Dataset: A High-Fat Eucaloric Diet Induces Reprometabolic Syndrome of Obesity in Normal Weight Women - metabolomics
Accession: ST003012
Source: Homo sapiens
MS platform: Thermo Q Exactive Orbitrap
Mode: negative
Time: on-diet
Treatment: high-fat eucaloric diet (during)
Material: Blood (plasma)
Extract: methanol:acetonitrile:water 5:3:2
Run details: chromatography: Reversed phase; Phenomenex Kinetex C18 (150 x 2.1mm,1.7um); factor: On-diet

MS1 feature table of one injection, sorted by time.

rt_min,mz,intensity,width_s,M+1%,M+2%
1.75,142.061,3.8e4,3,-,-
1.75,128.045,3.8e4,5,-,-
1.75,156.041,3.4e4,5,-,-
1.75,347.003,3.3e4,2,-,-
1.75,215.129,3.2e4,3,-,-
1.75,112.003,3.1e4,6,-,-
1.75,165.041,3.1e4,5,-,-
1.75,167.057,2.8e4,5,-,-
1.75,93.027,2.8e4,5,-,-
1.75,177.041,2.7e4,3,-,-
1.75,145.097,3.9e5,10,7,-
1.75,228.160,2.2e5,1,-,-
1.75,131.081,1.6e5,8,-,-
1.75,539.250,1.5e5,1,-,-
1.75,247.137,1.0e5,1,-,-
1.75,112.039,9.5e4,14,-,-
1.75,255.160,9.3e4,4,-,-
1.75,234.976,7.4e4,6,-,-
1.75,525.271,6.9e4,1,-,-
1.75,174.107,5.8e4,5,-,-
1.75,153.066,3.6e4,4,-,-
1.75,116.053,3.1e4,7,-,-
1.75,140.034,2.6e4,5,-,-
1.75,162.030,2.6e4,3,-,-
1.76,288.620,3.3e5,1,-,-
1.76,213.022,3.2e5,1,-,-
1.76,241.145,2.2e5,3,-,-
1.76,204.081,1.7e5,1,21,-
1.76,336.658,1.3e5,1,-,-
1.76,387.186,1.2e5,1,-,-
1.76,241.092,1.1e5,7,-,-
1.76,183.102,8.9e4,4,-,-
1.76,201.113,7.8e4,3,-,-
1.76,113.071,5.7e4,7,-,-
1.76,126.055,5.0e4,7,-,-
1.76,209.118,4.9e4,3,-,-
1.76,194.876,4.1e4,6,-,-
1.76,249.080,4.0e4,2,-,-
1.76,172.105,3.8e4,3,-,-
1.76,272.901,2.7e4,3,-,-
1.77,141.091,4.2e5,3,12,-
1.77,141.127,1.2e5,2,-,-
1.77,263.129,1.0e5,2,-,-
1.77,331.177,7.7e4,2,-,-
1.77,313.120,7.3e4,2,-,-
1.77,195.085,5.4e4,5,-,-
1.77,174.066,4.5e4,5,-,-
1.77,221.958,3.9e4,6,-,-
1.77,94.040,3.9e4,4,-,-
1.77,267.124,4.2e5,2,-,-
1.77,280.622,2.7e5,1,-,-
1.77,171.048,2.3e5,5,15,-
1.77,261.153,1.4e5,1,-,-
1.77,210.914,1.2e5,7,-,-
1.77,166.061,1.0e5,6,-,-
1.77,514.285,7.2e4,1,-,-
1.77,94.028,6.7e4,11,-,-
1.77,193.073,6.2e4,6,-,-
1.77,228.041,5.7e4,3,-,-
1.77,177.967,4.4e4,5,-,-
1.77,180.077,4.4e4,7,-,-
1.77,151.062,4.2e4,6,-,-
1.77,169.123,4.0e4,5,-,-
1.77,176.046,3.6e4,5,-,-
1.77,243.909,3.5e4,4,-,-
1.77,89.013,3.0e4,3,-,-
1.77,257.925,3.0e4,4,-,-
1.78,163.062,2.1e5,8,-,-
1.78,95.979,2.1e5,8,-,-
1.78,175.062,1.4e5,5,-,-
1.78,240.161,9.1e4,2,-,-
1.78,157.061,7.6e4,20,-,-
1.78,237.062,7.6e4,3,-,-
1.78,146.035,7.4e4,9,-,-
1.78,160.051,6.9e4,4,-,-
1.78,67.029,5.0e4,9,-,-
1.78,192.077,4.6e4,5,-,-
1.78,158.126,4.5e4,3,-,-
1.78,168.077,4.5e4,6,-,-
1.78,107.037,4.1e4,4,-,-
1.78,139.061,3.4e4,2,-,-
1.78,216.089,3.2e4,4,-,-
1.78,186.055,3.7e5,2,-,-
1.78,298.943,2.7e5,2,-,-
1.78,152.977,2.2e5,10,-,-
1.78,244.908,2.2e5,2,-,-
1.78,246.905,2.1e5,2,-,-
1.78,173.957,1.8e5,8,-,-
1.78,101.023,1.8e5,21,-,-
1.78,240.945,1.6e5,7,-,-
1.78,100.984,1.6e5,6,-,-
1.78,218.950,1.5e5,9,-,-
1.78,96.976,1.4e5,4,-,-
1.78,142.065,1.3e5,2,-,-
1.78,464.302,1.3e5,2,32,-
1.78,275.169,1.3e5,2,-,-
1.78,511.292,1.2e5,1,-,-
1.78,283.192,1.0e5,2,-,-
1.78,415.217,1.0e5,2,-,-
1.78,435.146,1.0e5,1,-,-
1.78,465.250,9.6e4,1,-,-
1.78,125.071,9.2e4,5,-,-
1.78,163.967,8.1e4,9,-,-
1.78,411.185,7.8e4,2,-,-
1.78,204.913,7.1e4,6,-,-
1.78,253.057,6.9e4,3,-,-
1.78,116.961,6.2e4,9,-,-
1.78,299.063,5.8e4,2,-,-
1.78,251.096,5.2e4,3,-,-
1.78,190.073,5.2e4,4,-,-
1.78,115.005,5.1e4,5,-,-
1.78,313.079,5.0e4,2,-,-
1.78,272.884,4.9e4,4,-,-
1.78,446.292,4.8e4,1,-,-
1.78,197.118,4.7e4,4,-,-
1.78,232.966,4.7e4,6,-,-
1.78,171.077,4.5e4,6,-,-
1.78,200.104,4.5e4,2,-,-
1.78,214.939,4.5e4,7,-,-
1.78,188.939,4.3e4,4,-,-
1.78,201.078,4.1e4,4,-,-
1.78,191.093,3.8e4,4,-,-
1.78,233.079,3.7e4,1,-,-
1.78,150.962,3.7e4,6,-,-
1.78,92.032,3.6e4,9,-,-
1.78,137.071,3.3e4,3,-,-
1.79,176.983,3.7e5,11,-,-
1.79,199.133,2.9e5,6,13,-
1.79,154.946,2.2e5,9,-,-
1.79,184.949,1.6e5,6,-,-
1.79,167.019,1.5e5,4,-,-
1.79,138.909,1.5e5,6,-,-
1.79,451.141,1.1e5,1,-,-
1.79,190.954,1.1e5,8,-,-
1.79,194.940,1.1e5,6,-,-
1.79,156.954,1.0e5,5,-,-
1.79,156.000,9.9e4,21,-,-
1.79,257.176,8.3e4,5,-,-
1.79,230.955,7.0e4,7,-,-
1.79,121.101,6.7e4,2,-,-
1.79,235.046,6.7e4,2,-,-
1.79,333.211,6.0e4,2,-,-
1.79,178.962,5.9e4,5,-,-
1.79,123.979,5.5e4,9,-,-
1.79,509.276,5.0e4,2,-,-
1.79,79.029,4.7e4,7,-,-
1.79,183.138,4.6e4,3,-,-
1.79,253.145,4.4e4,5,-,-
1.79,269.176,4.2e4,3,-,-
1.79,117.045,4.2e4,3,-,-
1.79,119.060,4.1e4,5,-,-
1.79,84.021,4.0e4,7,-,-
1.79,124.039,3.7e4,7,-,-
1.79,200.945,2.9e4,2,-,-
1.80,498.290,3.6e5,2,33,-
1.80,76.969,3.0e5,5,-,-
1.80,227.041,2.9e5,3,-,-
1.80,169.159,1.9e5,3,-,-
1.80,159.084,1.5e5,4,-,-
1.80,213.025,1.5e5,3,-,-
1.80,282.208,1.4e5,2,-,-
1.80,289.185,9.6e4,2,-,-
1.80,495.297,9.2e4,2,-,-
1.80,148.039,8.0e4,2,-,-
1.80,362.970,7.3e4,1,-,-
1.80,249.153,7.1e4,2,-,-
1.80,347.226,6.9e4,1,-,-
1.80,294.620,6.2e4,2,-,-
1.80,152.938,6.1e4,7,-,-
1.80,197.154,5.2e4,2,-,-
1.80,253.108,4.5e4,2,-,-
1.80,204.970,4.0e4,3,-,-
1.80,192.082,3.6e4,4,-,-
1.80,327.218,3.5e4,3,-,-
1.81,87.007,2.7e5,19,-,-
1.81,213.149,2.4e5,3,-,-
1.81,128.034,2.3e5,25,-,-
1.81,235.101,2.2e5,4,-,-
1.81,96.976,1.3e5,2,-,-
1.81,156.920,1.2e5,6,-,-
1.81,183.175,1.2e5,4,-,-
1.81,221.085,9.9e4,5,-,-
1.81,269.132,8.6e4,2,-,-
1.81,507.224,6.2e4,5,-,-
1.81,132.044,6.1e4,2,-,-
1.81,211.170,5.9e4,2,-,-
1.81,158.071,4.8e4,5,-,-
1.81,189.058,3.8e4,4,-,-
1.81,255.073,3.6e4,2,-,-
1.81,279.128,3.2e4,2,-,-
1.81,227.165,1.7e5,3,-,-
1.81,229.181,1.3e5,3,-,-
1.81,244.971,4.1e4,7,-,-
1.81,116.079,4.1e4,3,-,-
1.82,447.135,2.4e5,2,-,-
1.82,101.059,2.4e5,26,-,-
1.82,412.967,1.0e5,2,-,-
1.82,158.118,9.5e4,3,-,-
1.82,197.191,9.5e4,3,-,-
1.82,206.897,8.8e4,9,-,-
1.82,303.200,8.3e4,2,-,-
1.82,327.164,3.9e4,1,-,-
1.82,171.138,3.9e5,3,13,-
1.82,157.068,3.0e5,5,-,-
1.82,237.116,1.8e5,4,-,-
1.82,481.281,1.7e5,2,28,-
1.82,422.074,1.7e5,1,-,-
1.82,241.057,1.4e5,3,-,-
1.82,243.197,1.2e5,4,-,-
1.82,161.063,1.2e5,4,-,-
1.82,254.961,8.7e4,9,-,-
1.82,232.979,5.8e4,7,-,-
1.82,136.039,5.6e4,5,-,-
1.82,193.090,5.6e4,3,-,-
1.82,368.977,5.3e4,1,-,-
1.82,219.088,5.2e4,4,-,-
1.82,345.228,4.6e4,2,-,-
1.82,327.094,4.4e4,1,-,-
1.83,177.095,2.5e5,3,-,-
1.83,241.181,1.5e5,4,-,-
1.83,158.938,1.3e5,8,-,-
1.83,217.062,1.1e5,2,-,-
1.83,100.003,9.4e4,22,-,-
1.83,161.082,6.3e4,7,-,-
1.83,142.040,5.0e4,6,-,-
1.83,301.079,4.7e4,2,-,-
1.83,392.064,1.7e5,2,-,-
1.83,190.050,8.1e4,3,-,-
1.83,287.063,4.9e4,2,-,-
1.83,293.178,4.0e4,3,-,-
1.84,72.008,2.3e5,23,-,-
1.84,195.905,1.7e5,7,-,-
1.84,118.917,1.2e5,7,-,-
1.84,277.034,1.2e5,6,-,-
1.84,155.082,9.4e4,4,-,-
1.84,211.206,7.2e4,2,-,-
1.84,255.196,7.1e4,7,-,-
1.84,111.044,5.5e4,7,-,-
1.84,256.847,5.4e4,8,-,-
1.84,159.102,5.0e4,2,-,-
1.85,135.970,3.2e5,13,-,-
1.85,115.039,2.9e5,24,-,-
1.85,91.002,1.7e5,18,-,-
1.85,329.047,1.5e5,5,-,-
1.85,93.000,1.4e5,15,-,-
1.85,434.991,1.3e5,3,-,-
1.85,134.071,1.0e5,8,-,-
1.85,198.078,8.2e4,3,-,-
1.85,257.212,7.9e4,5,-,-
1.85,114.935,7.6e4,14,-,-
1.85,161.045,7.2e4,10,-,-
1.85,225.222,7.1e4,3,-,-
1.85,196.901,6.6e4,8,-,-
1.85,107.037,6.4e4,3,-,-
1.85,74.989,6.3e4,4,-,-
1.85,331.249,5.9e4,3,-,-
1.85,185.082,5.7e4,6,-,-
1.85,272.884,5.6e4,3,-,-
1.85,156.066,5.2e4,7,-,-
1.85,200.094,5.1e4,4,-,-
1.85,142.982,4.6e4,9,-,-
1.85,353.032,2.4e5,5,-,-
1.85,87.044,2.1e5,25,-,-
1.85,118.931,1.9e5,5,-,-
1.85,329.234,1.7e5,4,-,-
1.85,380.051,1.3e5,4,-,-
1.85,436.989,1.2e5,5,-,-
1.85,343.995,1.1e5,11,-,-
1.85,416.981,1.0e5,3,-,-
1.85,209.085,9.6e4,3,-,-
1.85,297.037,8.1e4,4,-,-
1.85,103.039,7.4e4,25,-,-
1.85,192.911,6.9e4,6,-,-
1.85,271.192,4.3e4,4,-,-
1.85,176.071,4.3e4,2,-,-
1.86,359.011,3.9e5,4,21,17
1.86,223.101,3.5e5,4,-,-
1.86,381.048,3.4e5,5,24,-
1.86,375.053,2.6e5,5,-,-
1.86,71.012,2.1e5,23,-,-
1.86,383.007,2.0e5,4,-,-
1.86,194.988,1.9e5,7,-,-
1.86,216.853,1.7e5,6,-,-
1.86,185.154,1.6e5,8,-,-
1.86,163.079,1.4e5,4,-,-
1.86,174.055,1.3e5,4,-,-
1.86,435.020,1.3e5,3,-,-
1.86,423.028,1.2e5,4,-,-
1.86,355.029,1.2e5,3,-,-
1.86,482.262,1.0e5,3,-,-
1.86,262.059,9.7e4,4,-,-
1.86,165.066,8.8e4,1,-,-
1.86,108.044,6.5e4,8,-,-
1.86,358.014,6.3e4,4,-,-
1.86,173.046,5.9e4,2,-,-
1.86,81.044,5.8e4,9,-,-
1.86,225.089,4.4e4,2,-,-
1.86,92.973,4.3e4,11,-,-
1.86,343.140,2.6e5,2,-,-
1.86,357.156,2.0e5,2,-,-
1.86,276.059,1.8e5,4,-,-
1.86,127.039,1.0e5,20,-,-
1.86,122.974,6.3e4,10,-,-
1.86,98.043,5.3e4,11,-,-
1.87,134.957,2.0e5,2,-,-
1.87,337.055,9.1e4,5,-,-
1.87,378.996,7.4e4,5,-,-
1.87,198.931,7.1e4,6,-,-
1.87,136.990,6.7e4,19,-,-
1.87,116.079,5.6e4,2,-,-
1.87,89.023,3.4e5,23,-,-
1.87,321.027,3.2e5,5,-,-
1.87,276.054,3.2e5,4,24,32
1.87,129.055,3.1e5,27,-,-
1.87,323.039,2.4e5,5,-,-
1.87,222.066,2.1e5,4,-,-
1.87,368.032,2.0e5,4,-,-
1.87,780.417,1.8e5,3,61,-
1.87,381.103,1.7e5,4,-,-
1.87,71.271,1.6e5,4,-,-
1.87,116.923,1.6e5,13,-,-
1.87,340.003,1.5e5,4,-,-
1.87,162.019,1.3e5,5,-,-
1.87,269.212,1.0e5,7,-,-
1.87,348.001,9.6e4,10,-,-
1.87,104.024,9.2e4,4,-,-
1.87,303.093,8.7e4,3,-,-
1.87,445.010,8.3e4,2,-,-
1.87,426.999,8.2e4,4,-,-
1.87,117.054,8.1e4,17,-,-
1.87,369.029,8.1e4,4,-,-
1.87,142.050,8.0e4,14,-,-
1.87,571.096,7.8e4,2,-,-
1.87,268.072,7.6e4,3,-,-
1.87,65.141,7.5e4,4,-,-
1.87,304.071,7.5e4,4,-,-
1.87,263.133,7.1e4,5,-,-
1.87,303.073,6.9e4,4,-,-
1.87,118.029,6.6e4,3,-,-
1.87,99.044,6.6e4,13,-,-
1.87,391.027,5.9e4,5,-,-
1.87,187.097,5.4e4,9,-,-
1.87,313.130,4.9e4,3,-,-
1.88,152.967,2.8e5,5,-,-
1.88,425.131,2.8e5,3,36,-
1.88,367.087,2.7e5,3,-,-
1.88,505.233,2.6e5,2,-,-
1.88,76.968,2.2e5,4,-,-
1.88,521.119,1.9e5,3,51,-
1.88,353.071,1.9e5,4,-,-
1.88,243.071,1.7e5,4,-,-
1.88,74.775,1.6e5,4,-,-
1.88,537.239,1.3e5,2,-,-
1.88,282.084,1.0e5,5,-,-
1.88,279.049,8.3e4,4,-,-
1.88,66.643,8.2e4,3,-,-
1.88,249.116,7.9e4,5,-,-
1.88,263.056,7.5e4,4,-,-
1.88,215.010,7.4e4,35,-,-
1.88,369.045,6.6e4,4,-,-
1.88,309.153,5.5e4,2,-,-
1.88,507.157,5.5e4,2,-,-
1.88,141.055,5.2e4,10,-,-
1.88,281.089,4.1e5,4,-,-
1.88,215.165,3.0e5,3,-,-
1.88,357.014,2.7e5,5,-,-
1.88,134.957,2.1e5,2,-,-
1.88,184.915,1.9e5,10,-,-
1.88,389.069,1.6e5,5,-,-
1.88,135.044,1.5e5,5,-,-
1.88,271.229,1.5e5,9,-,-
1.88,223.046,1.3e5,4,-,-
1.88,489.148,1.3e5,3,-,-
1.88,219.041,1.3e5,2,-,-
1.88,397.022,1.2e5,5,-,-
1.88,517.269,1.2e5,2,-,-
1.88,794.432,1.1e5,3,-,-
1.88,383.193,1.1e5,2,-,-
1.88,734.412,1.0e5,4,-,-
1.88,341.001,9.5e4,3,-,-
1.88,389.015,9.1e4,4,-,-
1.88,243.079,9.0e4,4,-,-
1.88,383.061,8.8e4,5,-,-
1.88,315.182,8.6e4,5,-,-
1.88,397.076,6.6e4,3,-,-
1.88,137.023,6.3e4,15,-,-
1.88,127.014,6.1e4,5,-,-
1.88,197.190,5.6e4,2,-,-
1.88,327.095,5.0e4,2,-,-
1.89,74.989,6.3e4,8,-,-
1.89,77.968,5.8e4,4,-,-
1.89,619.290,2.3e5,2,23,-
1.89,324.094,1.3e5,4,-,-
1.89,409.236,7.5e4,6,-,-
1.89,116.933,7.5e4,11,-,-
1.89,254.151,6.2e4,2,-,-
1.89,131.070,6.0e4,10,-,-
1.90,248.080,2.6e5,3,34,-
1.90,551.254,1.8e5,2,51,-
1.90,182.988,1.7e5,5,-,-
